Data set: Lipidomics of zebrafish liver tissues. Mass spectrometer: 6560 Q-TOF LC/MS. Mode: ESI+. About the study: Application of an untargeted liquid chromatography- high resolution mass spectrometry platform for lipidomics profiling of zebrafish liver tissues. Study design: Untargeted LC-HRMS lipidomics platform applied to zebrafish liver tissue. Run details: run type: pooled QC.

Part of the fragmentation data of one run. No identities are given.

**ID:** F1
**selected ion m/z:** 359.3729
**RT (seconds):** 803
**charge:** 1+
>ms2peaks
268.3004/69.4
215.1084/5.1
136.1117/3.4
91.0543/100.0

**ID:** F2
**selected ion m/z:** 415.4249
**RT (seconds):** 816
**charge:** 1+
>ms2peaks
324.3606/72.0
91.0535/100.0

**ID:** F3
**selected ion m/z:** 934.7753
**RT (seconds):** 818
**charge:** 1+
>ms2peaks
836.6766/4.2
773.9213/16.3
556.9905/6.0
388.3930/100.0
246.9474/12.0

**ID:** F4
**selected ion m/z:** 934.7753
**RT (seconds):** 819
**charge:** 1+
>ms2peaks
463.0200/6.2
400.8829/11.9
388.3947/100.0

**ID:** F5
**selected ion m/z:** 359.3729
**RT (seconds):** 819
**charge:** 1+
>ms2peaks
268.2997/74.6
91.0543/100.0

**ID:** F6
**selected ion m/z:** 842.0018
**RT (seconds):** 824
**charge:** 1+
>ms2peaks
597.0092/7.1
515.0075/84.0
433.0043/100.0
351.0020/15.2
268.9991/73.8
186.9951/10.3

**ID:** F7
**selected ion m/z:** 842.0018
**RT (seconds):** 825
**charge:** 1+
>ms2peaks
761.0114/4.9
679.0129/47.0
597.0112/20.1
515.0074/100.0
433.0054/31.0
351.0027/8.2
268.9982/23.7

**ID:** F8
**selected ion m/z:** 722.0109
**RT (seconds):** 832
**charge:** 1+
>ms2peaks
680.9769/5.9
558.0082/11.9
433.0406/18.9
394.9475/10.3
393.9926/14.1
392.9918/38.9
311.9891/3.4
269.0293/4.1
269.0003/19.3
268.9153/5.7
230.9875/8.7
229.9865/17.3
228.9831/100.0
122.9655/3.4
105.0291/12.9
64.9776/6.6
